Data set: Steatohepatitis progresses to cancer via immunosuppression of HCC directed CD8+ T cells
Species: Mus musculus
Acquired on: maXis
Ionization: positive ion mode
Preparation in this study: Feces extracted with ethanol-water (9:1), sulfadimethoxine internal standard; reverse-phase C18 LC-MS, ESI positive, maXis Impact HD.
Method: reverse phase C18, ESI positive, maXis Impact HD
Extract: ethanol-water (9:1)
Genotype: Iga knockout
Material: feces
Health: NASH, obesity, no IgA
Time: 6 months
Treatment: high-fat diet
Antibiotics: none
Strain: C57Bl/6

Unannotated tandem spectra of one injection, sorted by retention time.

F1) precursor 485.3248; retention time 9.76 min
strong (>30%): 485.3228
medium (5-30%): 483.3092 191.1048 483.3796
weak (<5%): 290.1853 262.1531 443.1195 190.1321 192.1059 482.3495

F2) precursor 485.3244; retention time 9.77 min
strong (>30%): 485.3240
medium (5-30%): 483.3040 191.1043 483.3787 290.1871 482.3724
weak (<5%): 321.2761 483.3440 163.0740 443.1276

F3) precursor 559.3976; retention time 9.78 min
strong (>30%): 559.3969 557.3835
medium (5-30%): 556.3707 501.3322 557.3287 557.4607 540.3835
weak (<5%): 145.0896 385.3481 541.3922

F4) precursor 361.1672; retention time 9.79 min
strong (>30%): 361.1667
medium (5-30%): 229.0378 211.0240 263.0554 167.0004 223.0238 199.0038 140.9876 178.9913 116.9844

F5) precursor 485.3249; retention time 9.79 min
strong (>30%): 485.3222
medium (5-30%): 483.3079 443.1283 321.2734 482.3678 483.3758 262.1510 190.1368 191.0802 385.8972

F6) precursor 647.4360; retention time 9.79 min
strong (>30%): 343.1942 361.2038
medium (5-30%): 344.1971 645.4484 647.4366 362.2104
weak (<5%): 645.3600 345.2443 345.1987 302.2175

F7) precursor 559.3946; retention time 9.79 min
strong (>30%): 559.3938 557.3772
medium (5-30%): 556.3697 336.2245 290.1987 501.3310
weak (<5%): 557.4396 205.1625 149.1345 123.1128

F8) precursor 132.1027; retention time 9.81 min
strong (>30%): 132.1020 86.0973
medium (5-30%): 115.9594 98.0008
weak (<5%): 113.9612

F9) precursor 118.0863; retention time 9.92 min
strong (>30%): 118.0861
medium (5-30%): 76.9327

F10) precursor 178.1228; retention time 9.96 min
strong (>30%): 178.1241
medium (5-30%): 135.0945 105.0623 91.0421 119.0514
weak (<5%): 135.9261

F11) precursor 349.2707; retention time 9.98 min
strong (>30%): 349.2759 347.2638
medium (5-30%): 151.1015 201.0175 301.0899 293.2346 323.2282 260.2074 263.2072 175.9963

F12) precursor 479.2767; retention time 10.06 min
strong (>30%): 479.2743
medium (5-30%): 477.3650 252.0443 264.2049 443.3889 476.3134 295.2164 459.3853 177.1190 436.2558

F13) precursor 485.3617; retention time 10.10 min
strong (>30%): 485.3593
medium (5-30%): 483.3827
weak (<5%): 483.3052 387.3289 221.1493 309.2479 313.2755 471.2347 173.0912 341.2371

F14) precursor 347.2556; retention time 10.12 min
strong (>30%): 347.2587
medium (5-30%): 345.2393 221.1158 336.8556 173.1324 299.1706 336.0763
weak (<5%): 76.0422 320.1337 234.8974

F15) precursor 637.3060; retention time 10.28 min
strong (>30%): 637.3040 581.2440
medium (5-30%): 337.0203 393.0833 582.2383 525.1777
weak (<5%): 313.2682 307.2542 394.0994 526.1884

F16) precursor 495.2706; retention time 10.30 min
strong (>30%): 495.2729
medium (5-30%): 493.3463 492.3824 475.3912 441.2212 171.1173 480.8040 85.0301 315.2751 335.2726

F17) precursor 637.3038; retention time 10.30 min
strong (>30%): 634.4490 634.4838 635.4297 581.2390 635.4815
medium (5-30%): 633.4538 321.2390 307.2518 155.0124 189.1657

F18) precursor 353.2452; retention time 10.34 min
strong (>30%): 351.2867 353.2456
medium (5-30%): 331.3003 351.2215 351.1745
weak (<5%): 329.2655 91.9097 99.0634 116.9697 157.0178

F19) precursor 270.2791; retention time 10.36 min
strong (>30%): 270.2770
medium (5-30%): 215.0994 86.0954 158.9896 203.1174 228.1445 213.1150

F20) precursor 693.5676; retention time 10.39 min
strong (>30%): 693.5644 351.2855 365.3015
medium (5-30%): 352.2913 691.4712 363.1783 691.5172
weak (<5%): 691.4026 282.2792 519.9450

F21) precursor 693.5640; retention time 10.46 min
strong (>30%): 693.5670
medium (5-30%): 691.5154 691.4720
weak (<5%): 184.0665 690.5169 691.4067 690.4575 191.0004 690.4164 691.3481

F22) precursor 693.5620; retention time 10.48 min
strong (>30%): 693.5648
medium (5-30%): 691.4750
weak (<5%): 618.6793 691.5239 690.4952 690.4337 691.4054 354.2665 119.0884 123.1202

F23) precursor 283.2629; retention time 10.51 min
strong (>30%): 121.0971 163.1507 107.0919 171.1337 88.0811 209.1821 167.1362 265.2538 84.0909 251.7828

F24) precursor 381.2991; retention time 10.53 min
strong (>30%): 381.3014 357.1933 379.2799 339.1811 174.9950
medium (5-30%): 359.1982 185.0102 189.0028 341.1721 199.0269

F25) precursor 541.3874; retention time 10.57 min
strong (>30%): 541.3841 539.3730
medium (5-30%): 318.2239 539.3163
weak (<5%): 119.0867 503.4132 262.1593 189.0898 300.2868 539.1926

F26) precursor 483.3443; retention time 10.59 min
strong (>30%): 483.3465
medium (5-30%): 481.3686
weak (<5%): 481.3279 162.1466 310.3082 413.3472 423.1156 137.1359 189.1600 462.7664

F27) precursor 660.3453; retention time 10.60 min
strong (>30%): 660.3465 366.1406 657.4703 186.0789 144.0667 204.0890 658.4783
medium (5-30%): 279.0010 381.0318 126.0545

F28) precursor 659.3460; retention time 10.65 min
strong (>30%): 657.4748 659.3433 366.1373
medium (5-30%): 656.4474 204.0900 279.0027 186.0824 332.1931 657.4232 656.4829

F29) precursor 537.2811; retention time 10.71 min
strong (>30%): 537.2844
medium (5-30%): 535.3254 535.3775 143.0718 266.2539 337.2466 519.3979
weak (<5%): 503.4032 294.2178 362.0573

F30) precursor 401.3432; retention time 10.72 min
strong (>30%): 401.3385
medium (5-30%): 399.2812 399.3470 193.1325 175.1493 173.1282 207.2231 294.1496 297.1143 164.1487

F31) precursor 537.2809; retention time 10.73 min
strong (>30%): 537.2815
medium (5-30%): 282.2765 318.2155 535.3488 237.1875 247.2517 533.3789 535.4175 185.0146 135.0545

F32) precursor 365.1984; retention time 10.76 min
strong (>30%): 365.2013
medium (5-30%): 363.1878 203.0452 130.9978 175.9983 105.0687 223.1007 142.9998 212.0464 363.2543

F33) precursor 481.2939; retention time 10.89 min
strong (>30%): 481.2953
medium (5-30%): 479.3455 106.0646 223.1682 245.2475 478.3710 478.4360 406.3242 440.9086 109.0786

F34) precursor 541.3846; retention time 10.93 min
strong (>30%): 541.3871 539.3676
medium (5-30%): 300.2940 191.1463 301.2968 111.1154 282.2791 262.1508 101.0695
weak (<5%): 318.2359

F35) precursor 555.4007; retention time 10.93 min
strong (>30%): 555.4007
medium (5-30%): 553.3900 121.1021 553.3497 371.0947 355.0632 149.0949 278.2188 109.1049 139.1094

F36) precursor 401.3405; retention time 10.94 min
strong (>30%): 401.3409
medium (5-30%): 399.3001 383.3313 177.1257 133.0972 184.0722 365.3224 155.0847 223.0980 381.7301

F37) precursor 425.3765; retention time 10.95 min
strong (>30%): 425.3776
medium (5-30%): 175.1467 107.0872 81.0713 135.1064 123.1167 175.1217 407.3624 395.2596 423.3207

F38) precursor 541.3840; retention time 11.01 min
strong (>30%): 541.3885 539.3723
medium (5-30%): 282.2846 263.1560 219.1461 261.1416 262.1587 300.2865 503.3925
weak (<5%): 231.2160

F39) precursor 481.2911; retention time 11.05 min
strong (>30%): 481.2929
medium (5-30%): 339.2420 461.4046 479.3699 227.2008 324.2714 441.6849 479.3466 245.1936 301.2119

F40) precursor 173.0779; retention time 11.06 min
strong (>30%): 173.0755
medium (5-30%): 159.0656 113.0619 95.0898 128.1401 130.0617 133.9308 154.9675 119.0617 166.9489

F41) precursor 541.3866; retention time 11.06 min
strong (>30%): 541.3863
medium (5-30%): 539.3725 234.1231
weak (<5%): 300.2911 191.1025 523.3828 262.1559 539.3197 503.4134 523.3356

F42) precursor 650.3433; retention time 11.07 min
strong (>30%): 650.3392 264.2691 366.1426 648.4360 647.4599 126.0547 144.0660 648.5493 282.2748 186.0743

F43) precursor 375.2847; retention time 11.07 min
strong (>30%): 375.2856
medium (5-30%): 373.2901 355.2673 228.1657 266.1527 333.2729 347.1447 261.1538 357.2856 288.0757

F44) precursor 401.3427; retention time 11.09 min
strong (>30%): 401.3384
medium (5-30%): 383.3297 399.2930 123.0797 121.0992 384.3385 187.1564 220.1920 380.2054
weak (<5%): 301.1505

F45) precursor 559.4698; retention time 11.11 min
strong (>30%): 559.4680 557.4457 557.3825
medium (5-30%): 556.4560 95.0855 377.3461 557.3421 279.2294 541.4554 215.1768

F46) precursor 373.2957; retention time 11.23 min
strong (>30%): 373.2976
medium (5-30%): 219.0531 130.9636 217.0208 205.0356 220.0322 218.0463 85.1043 148.9766 193.0180

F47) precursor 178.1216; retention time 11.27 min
strong (>30%): 178.1190
medium (5-30%): 119.0487 155.9570 138.1095 91.0523

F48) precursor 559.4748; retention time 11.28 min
strong (>30%): 559.4756 557.4529 557.3820
medium (5-30%): 556.4065 123.0804 265.2231 523.4484 539.4498 167.1051 189.1292

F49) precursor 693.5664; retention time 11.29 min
strong (>30%): 693.5643
medium (5-30%): 691.5050 554.5161 691.4133 555.5215
weak (<5%): 551.5199 690.5395 601.5143 337.2545 690.5049

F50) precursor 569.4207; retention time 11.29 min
strong (>30%): 569.4182 567.4044
medium (5-30%): 566.5498 567.5453 300.2870 566.4887 566.3901 552.4401 161.1338
weak (<5%): 302.2177

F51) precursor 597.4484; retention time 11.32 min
strong (>30%): 597.4467
medium (5-30%): 595.4290 318.2157
weak (<5%): 355.2912 559.4800 157.0961 166.0975 219.1335 581.4467 263.2122

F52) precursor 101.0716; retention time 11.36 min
strong (>30%): 101.0730
medium (5-30%): 99.0115 88.8621 98.0116 89.0661

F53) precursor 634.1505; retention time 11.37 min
strong (>30%): 634.1503 632.5053
medium (5-30%): 373.1018 375.1012 631.5000 301.0620 374.1000 631.4570 632.3947 616.4775

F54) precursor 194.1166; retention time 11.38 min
strong (>30%): 194.1190 135.0419
medium (5-30%): 95.0908 108.0260 142.9680 148.0475 176.0820 98.0440

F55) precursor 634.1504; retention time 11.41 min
strong (>30%): 634.1528 632.4959
medium (5-30%): 337.1476 631.4761 632.3939 631.3848 373.1042 225.0525 357.0685 372.0909

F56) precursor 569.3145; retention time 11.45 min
strong (>30%): 264.2675 278.9990 567.4025 569.3164 566.5474 186.0760 204.0844 300.2862 126.0562 236.9929

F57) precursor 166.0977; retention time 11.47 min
strong (>30%): 166.0951
medium (5-30%): 81.0733 83.0610 111.0663 151.0135 120.0818 124.0872 125.0821 115.9646

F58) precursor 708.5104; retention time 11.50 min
strong (>30%): 663.4530 495.2691 708.5126 607.3903 184.0701 551.3208 664.4541 439.2034
medium (5-30%): 383.1418 496.2691

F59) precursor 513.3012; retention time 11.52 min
strong (>30%): 513.3011
medium (5-30%): 511.3343 142.0264 142.9395 456.2334 412.3687 459.2614 511.2694 204.1090 275.1278

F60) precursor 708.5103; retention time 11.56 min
strong (>30%): 708.5134 663.4557 495.2628 551.3256 439.1987 184.0746 664.4657 607.3863
medium (5-30%): 608.3967 383.1382

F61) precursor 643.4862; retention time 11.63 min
strong (>30%): 643.4911 641.4761
medium (5-30%): 640.4604 640.4254
weak (<5%): 640.9047 364.2554 124.0859 628.9385 640.5321 623.4582

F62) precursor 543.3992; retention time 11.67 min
strong (>30%): 543.3992
medium (5-30%): 541.3820 253.1211 99.0795 541.4639
weak (<5%): 540.4536 540.4233 300.2846 540.3649 93.0718

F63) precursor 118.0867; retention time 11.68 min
strong (>30%): 118.0864
medium (5-30%): 114.9531

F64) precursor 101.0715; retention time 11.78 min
strong (>30%): 101.0716
medium (5-30%): 97.0099

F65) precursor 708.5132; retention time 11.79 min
strong (>30%): 708.5126 663.4560 495.2678 607.3931
medium (5-30%): 664.4577 439.2022 551.3294 552.3306 608.3972 383.1405

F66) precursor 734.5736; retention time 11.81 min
strong (>30%): 572.5267 184.0724 554.5164 282.2783 573.5301
medium (5-30%): 734.5635 300.2876 264.2672 732.5535 536.5057

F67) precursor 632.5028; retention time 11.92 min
strong (>30%): 632.5043
medium (5-30%): 629.4681 629.4501 338.1735 629.5135 171.1205 521.4271 583.4741 307.2739 616.4581

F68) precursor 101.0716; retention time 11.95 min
strong (>30%): 101.0720
medium (5-30%): 98.0109

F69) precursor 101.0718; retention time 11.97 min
strong (>30%): 101.0720
medium (5-30%): 99.0040 98.0076 89.0028
weak (<5%): 99.1038

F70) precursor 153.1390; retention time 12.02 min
strong (>30%): 153.1383
medium (5-30%): 152.1457 153.0766 153.1128
weak (<5%): 152.0885

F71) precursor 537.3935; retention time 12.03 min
strong (>30%): 537.3944
medium (5-30%): 258.1599 173.0941 302.2208 535.3878 523.4381 519.2682
weak (<5%): 174.0985 259.1664 534.4530

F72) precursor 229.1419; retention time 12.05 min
strong (>30%): 229.1387
medium (5-30%): 156.1445 181.9401 119.9744 184.8636

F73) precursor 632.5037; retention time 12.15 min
strong (>30%): 632.4998
medium (5-30%): 629.5005 629.4509 616.4666 366.2109 135.1192 217.1488 202.1269 629.3971 279.2260

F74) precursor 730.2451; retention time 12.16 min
strong (>30%): 727.4727 727.9719 730.2413 184.0763 728.4690 727.5453 728.5159
medium (5-30%): 728.5511 685.4595 607.4962

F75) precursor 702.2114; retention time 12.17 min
strong (>30%): 371.0998 445.1200 355.0670 223.0628
medium (5-30%): 299.0628 372.1004 699.5177 429.0853 356.0696 702.2150

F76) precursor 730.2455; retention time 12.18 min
strong (>30%): 727.4724 727.9736 184.0737 728.4880 727.5524
medium (5-30%): 686.4406 726.5475 125.0049 727.4102 728.5510

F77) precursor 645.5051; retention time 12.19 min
strong (>30%): 645.5042 643.4871 642.4899
medium (5-30%): 642.4302 641.4667 135.0853 364.2634 509.4473 572.3729
weak (<5%): 643.4222

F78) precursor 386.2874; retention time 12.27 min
strong (>30%): 106.0661
medium (5-30%): 386.2863 107.0688 338.3379 384.2784
weak (<5%): 364.2235 237.1148 173.1324 243.1311 305.9872

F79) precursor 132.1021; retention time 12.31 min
strong (>30%): 132.1035 86.0976
medium (5-30%): 121.9645 121.0241 86.0812 100.0113 87.0985

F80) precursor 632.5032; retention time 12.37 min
strong (>30%): 632.5015
medium (5-30%): 629.5134 279.2316 616.4712 525.4588 202.1207 541.4567 514.4702 366.2096 617.5042

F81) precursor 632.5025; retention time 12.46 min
strong (>30%): 629.5024 632.5001 630.5035
medium (5-30%): 525.4695 616.4704 629.4489 611.5018 541.4620 526.4683 617.4933

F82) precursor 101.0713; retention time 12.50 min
strong (>30%): 101.0714
medium (5-30%): 98.0107

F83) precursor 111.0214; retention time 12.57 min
strong (>30%): 97.0119 106.0172
medium (5-30%): 100.0134 79.0005 100.9315 111.0214 88.0042 89.0011 98.0075

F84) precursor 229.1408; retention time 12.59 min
strong (>30%): 229.1441
medium (5-30%): 149.0665 92.9679 200.9588 124.0822 145.9523 163.9641 181.9773 166.0946 184.8953

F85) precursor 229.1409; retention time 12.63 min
strong (>30%): 229.1415
medium (5-30%): 148.0850 213.1315 76.9579 212.0695 189.1111 145.9470 156.9748
weak (<5%): 184.8800

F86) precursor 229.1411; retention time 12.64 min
strong (>30%): 229.1394
medium (5-30%): 181.9754 182.9636 145.9634 186.9804 119.9794 124.0766 215.0594 148.0916

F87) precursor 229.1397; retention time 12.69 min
strong (>30%): 229.1401
medium (5-30%): 189.1033 194.0395 149.0774 124.0876 145.0774 163.9634
weak (<5%): 145.9552

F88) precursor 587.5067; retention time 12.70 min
strong (>30%): 587.5027 585.4818 584.4661
medium (5-30%): 568.5295 569.5002 282.2789 569.5342 550.5072 264.2682 135.1188

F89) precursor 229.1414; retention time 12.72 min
strong (>30%): 229.1406
medium (5-30%): 184.8902 119.9761 186.9822 134.0658 158.9567 172.1126 212.1317 173.0575 135.9656

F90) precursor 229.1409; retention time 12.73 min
strong (>30%): 229.1410
medium (5-30%): 163.9603 204.0977 150.0858 84.0453 119.9760 165.9570 161.0141 201.1111 145.9501

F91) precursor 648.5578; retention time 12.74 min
strong (>30%): 645.5078 648.5519 646.5200
medium (5-30%): 279.2354 645.4529 603.4941 646.4153 307.2606 389.3314 613.5204

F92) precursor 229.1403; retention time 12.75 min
strong (>30%): 229.1409
medium (5-30%): 184.8934 163.9652 211.1284 130.0818 119.9741
weak (<5%): 206.8653

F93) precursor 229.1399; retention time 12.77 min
strong (>30%): 229.1376
medium (5-30%): 184.8878 173.0943 144.9598 165.9617
weak (<5%): 181.9747

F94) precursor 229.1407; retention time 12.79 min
strong (>30%): 229.1380
medium (5-30%): 163.9659 146.9570 184.8968 145.9621 189.1289 187.9776

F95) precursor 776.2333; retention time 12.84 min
strong (>30%): 371.1021 355.0699 359.0282 299.0627 223.0650 445.1168 285.0085
medium (5-30%): 356.0671 225.0418 776.2279

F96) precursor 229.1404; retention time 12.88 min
strong (>30%): 229.1423
medium (5-30%): 189.1151 162.9958 135.9727 184.8813 133.0622 120.8769 148.0831 128.9686
weak (<5%): 190.0928

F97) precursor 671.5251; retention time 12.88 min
strong (>30%): 671.5236 669.5128
medium (5-30%): 669.4291 347.2513 263.1609
weak (<5%): 319.2229 669.9694 668.5214 545.4920 668.4325

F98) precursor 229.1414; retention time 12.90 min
strong (>30%): 229.1419
medium (5-30%): 163.9662 169.0641 145.9500 148.0865 184.8905 211.1272 128.9673 214.1349 122.9429

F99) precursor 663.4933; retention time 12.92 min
strong (>30%): 663.4901
medium (5-30%): 660.5256 661.5290 659.5345 576.4601 421.2636
weak (<5%): 523.4625 661.3554 577.4674 601.5028

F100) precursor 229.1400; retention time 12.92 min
strong (>30%): 229.1378
medium (5-30%): 148.0929 211.1246 173.1175 149.0852 163.9675 118.9635 145.9520 184.8792 164.9616

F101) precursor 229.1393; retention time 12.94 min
strong (>30%): 229.1413
medium (5-30%): 163.9675 135.0949 119.9762 109.0447 187.1107 126.0527 162.9972 111.1177 149.1331

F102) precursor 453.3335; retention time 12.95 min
strong (>30%): 453.3322 187.0355
medium (5-30%): 205.0503 224.0010 451.4654 413.3607
weak (<5%): 102.0963 188.0438 391.3680 122.0723

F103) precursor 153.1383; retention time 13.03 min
strong (>30%): 153.1378
weak (<5%): 124.0898

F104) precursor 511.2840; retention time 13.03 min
strong (>30%): 142.9392 511.2784
medium (5-30%): 492.4762 282.2727 466.2818 144.9364
weak (<5%): 237.2348 264.2654 236.2377 236.2036

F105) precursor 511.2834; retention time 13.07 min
strong (>30%): 142.9394 264.2680 492.4737 236.2343
medium (5-30%): 511.2838 493.4834 265.2704 237.2398 224.2359 474.4706

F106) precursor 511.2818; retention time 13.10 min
strong (>30%): 142.9384
medium (5-30%): 511.2859 236.2383 492.4843 264.2725 509.3125 238.2434
weak (<5%): 252.2766 213.1288 144.9331

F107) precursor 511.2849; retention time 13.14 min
strong (>30%): 142.9388
medium (5-30%): 144.9384
weak (<5%): 81.0690 183.0592 128.9533 293.2491 447.8012 251.1764 282.2717 359.1855

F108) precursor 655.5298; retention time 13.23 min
strong (>30%): 653.5098 655.5233
medium (5-30%): 652.4910 590.5098 653.5941 637.5127 308.2586 317.2091 431.3012
weak (<5%): 257.2420

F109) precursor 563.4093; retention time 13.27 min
strong (>30%): 563.4093
medium (5-30%): 561.4890 544.5070 264.2687 561.3923 545.4961
weak (<5%): 545.3949 561.4456 265.2564 417.3675

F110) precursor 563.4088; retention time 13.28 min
strong (>30%): 563.4098
medium (5-30%): 561.4913 544.5125 264.2660 121.1014
weak (<5%): 265.2522 545.3854 545.4165 545.4929 391.3946

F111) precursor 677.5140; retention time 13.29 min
strong (>30%): 677.5140 674.5430
medium (5-30%): 675.5446 675.5051 435.2887 611.5019 307.2764 119.0826 189.0122 339.3482

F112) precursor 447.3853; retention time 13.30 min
strong (>30%): 447.3875 165.0950 429.3694 163.0755
medium (5-30%): 135.0825 430.3743 139.0739 141.1651 193.0881 445.2437

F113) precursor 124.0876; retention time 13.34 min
strong (>30%): 124.0865 123.0909
medium (5-30%): 124.0387 124.1190 123.0738 124.0637
weak (<5%): 123.9629

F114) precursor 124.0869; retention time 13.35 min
strong (>30%): 124.0865
weak (<5%): 84.0860

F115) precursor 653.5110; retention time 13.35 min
strong (>30%): 653.5086
medium (5-30%): 651.4981 346.2466 651.5801 650.4957
weak (<5%): 650.5698 264.8432 650.4725 497.4409 585.4907

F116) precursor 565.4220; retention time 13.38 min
strong (>30%): 565.4230
medium (5-30%): 330.2529 258.1597 173.0941 405.3716 331.2572 259.1643
weak (<5%): 265.2522 264.2716 191.1033

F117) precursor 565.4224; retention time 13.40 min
strong (>30%): 565.4227
medium (5-30%): 330.2518 258.1599 173.0946 259.1647
weak (<5%): 264.2680 265.2458 563.4074 310.3055 562.4875

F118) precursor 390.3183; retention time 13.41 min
strong (>30%): 106.0644
medium (5-30%): 388.2097 107.0689 380.7534 334.2257 295.1406 372.7471 297.2300 307.1868 386.9492
